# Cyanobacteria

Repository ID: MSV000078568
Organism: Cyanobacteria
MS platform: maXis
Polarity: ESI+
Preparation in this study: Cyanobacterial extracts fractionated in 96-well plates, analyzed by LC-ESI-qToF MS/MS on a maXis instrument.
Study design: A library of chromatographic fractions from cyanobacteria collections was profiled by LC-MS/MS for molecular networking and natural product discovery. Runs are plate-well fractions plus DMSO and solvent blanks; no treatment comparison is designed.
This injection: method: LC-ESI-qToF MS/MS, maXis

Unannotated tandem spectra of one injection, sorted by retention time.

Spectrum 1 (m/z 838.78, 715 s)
| m/z | Intensity |
| ---: | ---: |
| 116.98 | 7 |
| 150.41 | 6 |
| 158.96 | 21 |
| 226.95 | 100 |
| 227.96 | 9 |
| 294.94 | 10 |
| 297.99 | 5 |
| 318.19 | 6 |
| 362.86 | 6 |
| 362.93 | 19 |
| 370.71 | 6 |
| 430.92 | 27 |
| 466.56 | 6 |
| 566.89 | 23 |
| 567.91 | 9 |
| 634.00 | 7 |
| 635.87 | 6 |
| 702.87 | 18 |
| 770.86 | 9 |
| 771.88 | 6 |
| 775.54 | 6 |
| 835.52 | 6 |

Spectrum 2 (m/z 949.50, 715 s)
| m/z | Intensity |
| ---: | ---: |
| 226.96 | 16 |
| 287.11 | 14 |
| 336.93 | 15 |
| 421.07 | 12 |
| 430.92 | 13 |
| 502.24 | 12 |
| 517.26 | 77 |
| 518.26 | 20 |
| 534.27 | 17 |
| 535.27 | 34 |
| 565.29 | 17 |
| 619.31 | 22 |
| 620.29 | 24 |
| 621.28 | 28 |
| 623.28 | 20 |
| 675.29 | 12 |
| 707.31 | 48 |
| 770.83 | 13 |
| 845.54 | 16 |
| 949.57 | 100 |
| 949.67 | 32 |
| 949.90 | 14 |

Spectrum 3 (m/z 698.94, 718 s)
| m/z | Intensity |
| ---: | ---: |
| 50.99 | 7 |
| 90.98 | 7 |
| 147.91 | 7 |
| 158.96 | 16 |
| 189.06 | 9 |
| 226.95 | 100 |
| 307.45 | 9 |
| 362.93 | 7 |
| 408.90 | 8 |
| 420.88 | 6 |
| 430.80 | 9 |
| 430.91 | 41 |
| 498.90 | 16 |
| 507.12 | 7 |
| 561.93 | 7 |
| 566.89 | 51 |
| 631.43 | 6 |
| 668.97 | 7 |
| 696.61 | 9 |
| 696.65 | 8 |
| 698.59 | 7 |
| 698.98 | 19 |

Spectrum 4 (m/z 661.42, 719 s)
| m/z | Intensity |
| ---: | ---: |
| 70.72 | 9 |
| 170.19 | 8 |
| 200.96 | 9 |
| 207.07 | 20 |
| 225.07 | 28 |
| 226.95 | 21 |
| 252.88 | 8 |
| 282.32 | 9 |
| 419.23 | 9 |
| 424.38 | 8 |
| 446.90 | 8 |
| 489.32 | 33 |
| 490.32 | 15 |
| 546.35 | 9 |
| 601.44 | 24 |
| 618.68 | 9 |
| 658.38 | 10 |
| 658.51 | 14 |
| 659.31 | 8 |
| 659.56 | 14 |
| 661.46 | 100 |
| 661.54 | 12 |

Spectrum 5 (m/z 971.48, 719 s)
| m/z | Intensity |
| ---: | ---: |
| 158.96 | 21 |
| 226.95 | 100 |
| 294.94 | 19 |
| 328.34 | 15 |
| 362.93 | 50 |
| 430.91 | 16 |
| 498.90 | 11 |
| 566.88 | 15 |
| 573.25 | 12 |
| 612.21 | 10 |
| 634.88 | 12 |
| 641.26 | 11 |
| 642.28 | 13 |
| 702.86 | 15 |
| 729.29 | 38 |
| 730.29 | 21 |
| 770.85 | 10 |
| 838.83 | 18 |
| 940.53 | 11 |
| 968.66 | 11 |
| 969.62 | 11 |
| 971.55 | 57 |

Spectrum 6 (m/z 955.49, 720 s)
| m/z | Intensity |
| ---: | ---: |
| 226.95 | 22 |
| 362.93 | 12 |
| 430.91 | 18 |
| 465.21 | 15 |
| 467.53 | 19 |
| 518.26 | 27 |
| 620.27 | 15 |
| 621.28 | 16 |
| 622.28 | 26 |
| 623.28 | 15 |
| 676.28 | 16 |
| 708.31 | 17 |
| 708.37 | 17 |
| 709.30 | 13 |
| 868.56 | 19 |
| 869.55 | 16 |
| 924.54 | 14 |
| 950.56 | 22 |
| 951.57 | 52 |
| 952.58 | 33 |
| 953.56 | 13 |
| 955.56 | 100 |

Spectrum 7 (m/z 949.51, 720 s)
| m/z | Intensity |
| ---: | ---: |
| 501.23 | 5 |
| 502.23 | 7 |
| 506.27 | 5 |
| 517.26 | 40 |
| 518.26 | 13 |
| 519.26 | 5 |
| 533.27 | 5 |
| 534.26 | 11 |
| 535.27 | 18 |
| 552.27 | 5 |
| 579.26 | 6 |
| 619.29 | 7 |
| 620.30 | 14 |
| 621.27 | 22 |
| 622.28 | 9 |
| 623.28 | 8 |
| 675.28 | 7 |
| 707.31 | 36 |
| 708.31 | 21 |
| 845.57 | 5 |
| 949.57 | 100 |
| 949.69 | 8 |

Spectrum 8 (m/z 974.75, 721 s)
| m/z | Intensity |
| ---: | ---: |
| 85.58 | 14 |
| 174.95 | 14 |
| 226.95 | 100 |
| 235.14 | 13 |
| 362.93 | 57 |
| 430.92 | 50 |
| 466.53 | 14 |
| 566.88 | 25 |
| 611.23 | 19 |
| 634.88 | 17 |
| 641.29 | 16 |
| 702.86 | 34 |
| 729.29 | 30 |
| 730.29 | 24 |
| 770.85 | 14 |
| 801.55 | 14 |
| 838.84 | 26 |
| 906.83 | 13 |
| 953.52 | 14 |
| 971.55 | 42 |
| 972.54 | 36 |
| 974.67 | 15 |

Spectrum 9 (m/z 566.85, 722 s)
| m/z | Intensity |
| ---: | ---: |
| 71.13 | 8 |
| 105.12 | 7 |
| 158.97 | 61 |
| 196.38 | 10 |
| 226.25 | 8 |
| 226.95 | 100 |
| 227.96 | 22 |
| 230.95 | 7 |
| 278.29 | 8 |
| 294.94 | 27 |
| 362.92 | 67 |
| 363.93 | 8 |
| 430.91 | 60 |
| 466.53 | 13 |
| 468.56 | 8 |
| 471.32 | 7 |
| 520.58 | 8 |
| 525.33 | 8 |
| 532.84 | 11 |
| 564.61 | 10 |
| 564.86 | 10 |
| 566.60 | 12 |

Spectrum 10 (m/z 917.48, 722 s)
| m/z | Intensity |
| ---: | ---: |
| 90.07 | 8 |
| 177.05 | 9 |
| 226.95 | 34 |
| 430.91 | 13 |
| 465.23 | 8 |
| 477.23 | 10 |
| 489.90 | 8 |
| 503.24 | 40 |
| 537.25 | 20 |
| 538.26 | 15 |
| 539.25 | 8 |
| 565.25 | 16 |
| 566.26 | 8 |
| 575.13 | 8 |
| 591.26 | 13 |
| 659.30 | 9 |
| 685.45 | 10 |
| 813.53 | 10 |
| 857.50 | 9 |
| 874.55 | 9 |
| 899.53 | 14 |
| 917.54 | 100 |

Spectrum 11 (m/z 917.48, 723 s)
| m/z | Intensity |
| ---: | ---: |
| 216.92 | 7 |
| 226.95 | 14 |
| 227.96 | 5 |
| 362.93 | 7 |
| 362.94 | 5 |
| 430.91 | 5 |
| 503.25 | 20 |
| 531.24 | 6 |
| 537.25 | 12 |
| 538.25 | 6 |
| 565.24 | 11 |
| 813.52 | 7 |
| 832.53 | 5 |
| 857.53 | 6 |
| 858.52 | 6 |
| 859.52 | 6 |
| 873.56 | 5 |
| 881.52 | 6 |
| 899.53 | 7 |
| 900.55 | 6 |
| 901.56 | 6 |
| 917.54 | 100 |

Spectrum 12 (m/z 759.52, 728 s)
| m/z | Intensity |
| ---: | ---: |
| 99.68 | 12 |
| 158.96 | 18 |
| 207.10 | 11 |
| 226.95 | 30 |
| 257.08 | 11 |
| 333.22 | 13 |
| 352.90 | 14 |
| 385.43 | 13 |
| 471.41 | 11 |
| 474.97 | 12 |
| 556.86 | 14 |
| 583.03 | 11 |
| 611.40 | 11 |
| 647.44 | 12 |
| 655.50 | 11 |
| 685.59 | 13 |
| 689.54 | 12 |
| 756.53 | 95 |
| 756.81 | 15 |
| 757.03 | 100 |
| 757.53 | 42 |
| 759.57 | 28 |

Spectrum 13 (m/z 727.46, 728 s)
| m/z | Intensity |
| ---: | ---: |
| 191.55 | 3 |
| 226.96 | 5 |
| 243.95 | 3 |
| 287.01 | 3 |
| 373.23 | 3 |
| 430.93 | 5 |
| 554.85 | 4 |
| 585.47 | 4 |
| 592.82 | 5 |
| 641.66 | 3 |
| 669.71 | 4 |
| 685.24 | 3 |
| 685.43 | 100 |
| 686.44 | 48 |
| 687.32 | 4 |
| 687.44 | 18 |
| 687.50 | 4 |
| 688.45 | 3 |
| 725.60 | 4 |
| 727.52 | 13 |
| 727.59 | 6 |

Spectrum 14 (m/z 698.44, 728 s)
| m/z | Intensity |
| ---: | ---: |
| 158.96 | 21 |
| 195.06 | 8 |
| 200.95 | 7 |
| 226.95 | 100 |
| 265.97 | 9 |
| 286.30 | 7 |
| 289.90 | 9 |
| 301.17 | 8 |
| 311.30 | 8 |
| 356.40 | 9 |
| 362.92 | 28 |
| 430.91 | 45 |
| 456.30 | 11 |
| 498.90 | 21 |
| 566.89 | 30 |
| 584.88 | 7 |
| 632.54 | 8 |
| 665.41 | 8 |
| 694.54 | 10 |
| 695.39 | 9 |
| 698.31 | 8 |
| 698.49 | 19 |

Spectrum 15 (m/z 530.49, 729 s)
| m/z | Intensity |
| ---: | ---: |
| 140.96 | 5 |
| 158.97 | 6 |
| 197.12 | 4 |
| 201.11 | 5 |
| 202.51 | 5 |
| 226.82 | 5 |
| 226.95 | 36 |
| 227.95 | 5 |
| 302.08 | 5 |
| 352.84 | 5 |
| 362.93 | 10 |
| 371.14 | 5 |
| 394.25 | 5 |
| 422.96 | 6 |
| 430.91 | 7 |
| 451.38 | 5 |
| 495.35 | 5 |
| 524.62 | 5 |
| 528.51 | 6 |
| 528.54 | 8 |
| 530.41 | 8 |
| 530.53 | 100 |

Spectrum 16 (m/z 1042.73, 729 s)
| m/z | Intensity |
| ---: | ---: |
| 151.47 | 9 |
| 158.96 | 10 |
| 226.95 | 100 |
| 294.94 | 13 |
| 362.93 | 43 |
| 363.93 | 22 |
| 430.92 | 61 |
| 431.39 | 11 |
| 495.49 | 11 |
| 498.90 | 14 |
| 531.53 | 9 |
| 627.95 | 10 |
| 634.88 | 18 |
| 645.44 | 11 |
| 702.85 | 10 |
| 770.85 | 34 |
| 838.84 | 22 |
| 840.82 | 10 |
| 906.82 | 26 |
| 957.66 | 10 |
| 974.80 | 20 |
| 977.69 | 14 |

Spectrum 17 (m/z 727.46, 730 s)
| m/z | Intensity |
| ---: | ---: |
| 158.96 | 4 |
| 197.86 | 5 |
| 218.93 | 3 |
| 226.95 | 6 |
| 270.99 | 6 |
| 316.78 | 4 |
| 321.17 | 4 |
| 345.28 | 3 |
| 430.91 | 6 |
| 493.40 | 4 |
| 494.57 | 3 |
| 498.90 | 5 |
| 573.39 | 4 |
| 634.31 | 4 |
| 665.64 | 4 |
| 685.43 | 100 |
| 686.34 | 4 |
| 686.44 | 39 |
| 687.44 | 9 |
| 688.45 | 5 |
| 727.51 | 18 |
| 727.60 | 3 |

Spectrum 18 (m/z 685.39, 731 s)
| m/z | Intensity |
| ---: | ---: |
| 158.96 | 6 |
| 225.08 | 4 |
| 226.95 | 5 |
| 239.08 | 4 |
| 243.18 | 5 |
| 256.19 | 3 |
| 277.18 | 4 |
| 310.30 | 3 |
| 392.30 | 3 |
| 409.26 | 4 |
| 494.59 | 3 |
| 500.93 | 4 |
| 586.57 | 4 |
| 619.57 | 3 |
| 622.41 | 3 |
| 651.94 | 3 |
| 665.73 | 4 |
| 683.58 | 6 |
| 685.25 | 3 |
| 685.43 | 100 |
| 685.62 | 5 |
| 685.76 | 5 |

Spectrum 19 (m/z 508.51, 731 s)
| m/z | Intensity |
| ---: | ---: |
| 114.50 | 2 |
| 174.94 | 3 |
| 206.97 | 3 |
| 226.94 | 4 |
| 253.37 | 3 |
| 256.27 | 11 |
| 257.26 | 8 |
| 282.87 | 2 |
| 284.20 | 3 |
| 284.30 | 7 |
| 285.30 | 2 |
| 338.38 | 3 |
| 340.34 | 2 |
| 358.69 | 2 |
| 371.16 | 3 |
| 372.98 | 3 |
| 438.51 | 3 |
| 439.14 | 2 |
| 459.70 | 2 |
| 492.54 | 3 |
| 493.50 | 2 |
| 508.54 | 100 |

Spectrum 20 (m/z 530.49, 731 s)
| m/z | Intensity |
| ---: | ---: |
| 124.15 | 3 |
| 162.94 | 3 |
| 185.08 | 4 |
| 226.95 | 21 |
| 228.95 | 3 |
| 256.98 | 5 |
| 323.13 | 3 |
| 362.93 | 4 |
| 396.10 | 3 |
| 430.92 | 3 |
| 465.21 | 3 |
| 488.16 | 3 |
| 488.35 | 4 |
| 489.40 | 3 |
| 493.21 | 3 |
| 496.85 | 3 |
| 504.55 | 3 |
| 528.43 | 3 |
| 528.48 | 3 |
| 528.55 | 8 |
| 530.40 | 4 |
| 530.53 | 100 |

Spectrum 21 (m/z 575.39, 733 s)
| m/z | Intensity |
| ---: | ---: |
| 207.36 | 8 |
| 226.95 | 15 |
| 238.95 | 9 |
| 254.29 | 7 |
| 300.33 | 7 |
| 321.30 | 7 |
| 359.61 | 7 |
| 371.16 | 7 |
| 430.92 | 9 |
| 437.30 | 7 |
| 439.15 | 12 |
| 463.31 | 20 |
| 464.32 | 14 |
| 479.58 | 8 |
| 498.92 | 7 |
| 507.15 | 8 |
| 511.81 | 8 |
| 531.53 | 15 |
| 572.52 | 12 |
| 572.58 | 9 |
| 573.41 | 16 |
| 575.43 | 100 |

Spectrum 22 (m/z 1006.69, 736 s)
| m/z | Intensity |
| ---: | ---: |
| 67.78 | 9 |
| 158.97 | 9 |
| 226.95 | 100 |
| 294.94 | 15 |
| 362.92 | 13 |
| 430.91 | 15 |
| 494.57 | 49 |
| 495.35 | 9 |
| 495.57 | 41 |
| 498.89 | 9 |
| 566.90 | 11 |
| 634.31 | 9 |
| 676.78 | 9 |
| 702.86 | 9 |
| 770.85 | 9 |
| 775.56 | 9 |
| 834.23 | 10 |
| 838.86 | 10 |
| 906.82 | 11 |
| 915.83 | 9 |
| 941.86 | 11 |
| 1002.75 | 10 |

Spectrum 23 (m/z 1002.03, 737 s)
| m/z | Intensity |
| ---: | ---: |
| 146.12 | 12 |
| 158.96 | 10 |
| 184.50 | 9 |
| 226.95 | 35 |
| 294.94 | 14 |
| 342.18 | 8 |
| 355.94 | 9 |
| 362.92 | 17 |
| 374.20 | 8 |
| 430.92 | 25 |
| 431.92 | 10 |
| 494.57 | 100 |
| 495.57 | 63 |
| 496.56 | 12 |
| 496.93 | 9 |
| 566.89 | 14 |
| 702.87 | 22 |
| 772.97 | 9 |
| 855.68 | 9 |
| 999.66 | 11 |
| 1001.64 | 8 |
| 1001.73 | 28 |

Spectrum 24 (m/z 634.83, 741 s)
| m/z | Intensity |
| ---: | ---: |
| 126.33 | 10 |
| 135.00 | 8 |
| 158.96 | 44 |
| 160.97 | 8 |
| 163.10 | 8 |
| 226.95 | 60 |
| 261.19 | 11 |
| 286.31 | 8 |
| 294.94 | 8 |
| 362.93 | 100 |
| 364.93 | 9 |
| 381.23 | 9 |
| 430.31 | 10 |
| 430.92 | 52 |
| 431.91 | 9 |
| 498.92 | 9 |
| 586.44 | 8 |
| 598.39 | 9 |
| 598.50 | 7 |
| 631.57 | 7 |
| 632.45 | 8 |
| 634.93 | 9 |

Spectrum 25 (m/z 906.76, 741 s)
| m/z | Intensity |
| ---: | ---: |
| 158.97 | 16 |
| 226.95 | 100 |
| 430.91 | 21 |
| 498.91 | 24 |
| 531.24 | 33 |
| 532.24 | 33 |
| 559.24 | 20 |
| 566.89 | 28 |
| 591.26 | 78 |
| 592.26 | 36 |
| 593.28 | 26 |
| 594.27 | 14 |
| 634.88 | 26 |
| 702.86 | 16 |
| 770.84 | 27 |
| 852.51 | 22 |
| 885.55 | 19 |
| 902.55 | 50 |
| 903.56 | 69 |
| 904.57 | 45 |
| 904.68 | 18 |
| 906.67 | 15 |

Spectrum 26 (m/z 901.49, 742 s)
| m/z | Intensity |
| ---: | ---: |
| 226.95 | 21 |
| 362.92 | 9 |
| 498.91 | 9 |
| 503.24 | 9 |
| 531.24 | 8 |
| 532.25 | 7 |
| 547.22 | 7 |
| 559.24 | 14 |
| 566.88 | 8 |
| 573.24 | 7 |
| 591.26 | 24 |
| 592.27 | 14 |
| 634.88 | 10 |
| 823.51 | 19 |
| 824.52 | 7 |
| 851.51 | 20 |
| 883.54 | 38 |
| 884.53 | 15 |
| 885.54 | 11 |
| 886.54 | 7 |
| 898.59 | 7 |
| 901.55 | 100 |

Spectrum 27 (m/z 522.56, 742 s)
| m/z | Intensity |
| ---: | ---: |
| 144.98 | 3 |
| 197.51 | 2 |
| 205.99 | 2 |
| 254.29 | 2 |
| 270.31 | 3 |
| 284.31 | 2 |
| 321.68 | 2 |
| 330.84 | 3 |
| 334.80 | 2 |
| 371.15 | 3 |
| 380.79 | 3 |
| 421.03 | 2 |
| 443.52 | 2 |
| 452.96 | 2 |
| 454.18 | 2 |
| 481.44 | 2 |
| 518.24 | 2 |
| 519.83 | 2 |
| 520.27 | 2 |
| 520.58 | 6 |
| 522.41 | 2 |
| 522.60 | 100 |

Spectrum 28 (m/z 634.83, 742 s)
| m/z | Intensity |
| ---: | ---: |
| 67.90 | 6 |
| 71.94 | 7 |
| 110.91 | 10 |
| 151.94 | 7 |
| 158.96 | 61 |
| 159.97 | 9 |
| 191.37 | 7 |
| 226.95 | 100 |
| 227.96 | 11 |
| 247.94 | 9 |
| 277.10 | 7 |
| 281.68 | 7 |
| 294.94 | 7 |
| 299.91 | 7 |
| 324.33 | 7 |
| 362.93 | 50 |
| 377.28 | 8 |
| 424.06 | 9 |
| 430.91 | 80 |
| 483.54 | 7 |
| 598.40 | 7 |
| 621.57 | 7 |

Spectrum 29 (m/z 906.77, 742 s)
| m/z | Intensity |
| ---: | ---: |
| 158.96 | 12 |
| 226.95 | 100 |
| 362.93 | 15 |
| 430.91 | 20 |
| 498.90 | 9 |
| 515.25 | 9 |
| 531.24 | 15 |
| 559.23 | 17 |
| 560.25 | 9 |
| 591.27 | 22 |
| 592.26 | 9 |
| 593.28 | 18 |
| 634.88 | 12 |
| 702.86 | 13 |
| 770.85 | 20 |
| 771.86 | 9 |
| 824.52 | 9 |
| 885.55 | 19 |
| 886.55 | 9 |
| 902.54 | 42 |
| 903.55 | 44 |
| 904.56 | 23 |

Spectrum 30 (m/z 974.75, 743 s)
| m/z | Intensity |
| ---: | ---: |
| 129.75 | 12 |
| 158.87 | 13 |
| 158.96 | 17 |
| 226.95 | 96 |
| 294.94 | 13 |
| 362.92 | 27 |
| 420.88 | 11 |
| 430.91 | 43 |
| 439.13 | 14 |
| 466.53 | 100 |
| 467.54 | 33 |
| 498.90 | 14 |
| 508.55 | 11 |
| 566.89 | 18 |
| 634.87 | 12 |
| 702.86 | 44 |
| 703.87 | 16 |
| 770.85 | 15 |
| 838.83 | 28 |
| 839.84 | 11 |
| 906.81 | 11 |
| 974.69 | 20 |

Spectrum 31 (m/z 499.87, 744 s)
| m/z | Intensity |
| ---: | ---: |
| 88.54 | 6 |
| 90.98 | 6 |
| 108.37 | 5 |
| 148.94 | 5 |
| 158.97 | 20 |
| 184.89 | 6 |
| 226.95 | 100 |
| 227.95 | 5 |
| 245.08 | 4 |
| 256.27 | 5 |
| 265.96 | 6 |
| 294.94 | 28 |
| 346.91 | 6 |
| 362.93 | 16 |
| 363.94 | 5 |
| 430.91 | 12 |
| 452.49 | 8 |
| 455.60 | 5 |
| 475.20 | 6 |
| 496.57 | 23 |
| 497.39 | 8 |
| 497.57 | 20 |

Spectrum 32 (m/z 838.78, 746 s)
| m/z | Intensity |
| ---: | ---: |
| 50.34 | 8 |
| 51.86 | 7 |
| 64.29 | 6 |
| 158.96 | 13 |
| 200.95 | 6 |
| 226.95 | 100 |
| 291.19 | 6 |
| 294.94 | 6 |
| 362.93 | 15 |
| 408.39 | 6 |
| 430.91 | 10 |
| 483.15 | 6 |
| 498.90 | 9 |
| 566.89 | 30 |
| 569.96 | 6 |
| 634.88 | 16 |
| 702.86 | 20 |
| 703.98 | 9 |
| 704.87 | 9 |
| 770.85 | 6 |
| 771.85 | 6 |
| 838.83 | 8 |

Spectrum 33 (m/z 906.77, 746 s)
| m/z | Intensity |
| ---: | ---: |
| 158.97 | 12 |
| 226.95 | 100 |
| 362.93 | 26 |
| 430.92 | 18 |
| 498.90 | 32 |
| 526.75 | 9 |
| 545.26 | 10 |
| 566.89 | 15 |
| 591.26 | 21 |
| 592.26 | 18 |
| 633.24 | 10 |
| 634.88 | 48 |
| 702.87 | 32 |
| 770.86 | 39 |
| 782.78 | 9 |
| 838.85 | 14 |
| 873.09 | 9 |
| 885.54 | 11 |
| 886.64 | 9 |
| 902.55 | 17 |
| 903.55 | 34 |
| 904.55 | 27 |

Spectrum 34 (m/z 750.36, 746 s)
| m/z | Intensity |
| ---: | ---: |
| 226.95 | 7 |
| 294.94 | 6 |
| 362.93 | 5 |
| 413.30 | 5 |
| 421.73 | 5 |
| 430.91 | 10 |
| 456.83 | 9 |
| 494.58 | 5 |
| 498.39 | 5 |
| 653.33 | 5 |
| 658.10 | 6 |
| 687.45 | 6 |
| 709.28 | 5 |
| 709.38 | 100 |
| 710.38 | 44 |
| 711.38 | 49 |
| 711.98 | 6 |
| 712.38 | 23 |
| 713.37 | 10 |
| 746.85 | 9 |
| 747.85 | 8 |
| 748.84 | 10 |

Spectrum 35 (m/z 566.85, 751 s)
| m/z | Intensity |
| ---: | ---: |
| 62.21 | 3 |
| 68.41 | 3 |
| 158.95 | 21 |
| 226.94 | 100 |
| 227.94 | 14 |
| 281.28 | 3 |
| 282.30 | 3 |
| 284.28 | 4 |
| 294.92 | 23 |
| 362.90 | 64 |
| 363.90 | 5 |
| 364.90 | 4 |
| 387.50 | 3 |
| 430.89 | 63 |
| 431.90 | 5 |
| 466.50 | 6 |
| 467.50 | 3 |
| 498.87 | 9 |
| 530.49 | 3 |
| 566.53 | 4 |
| 566.60 | 13 |
| 566.83 | 7 |
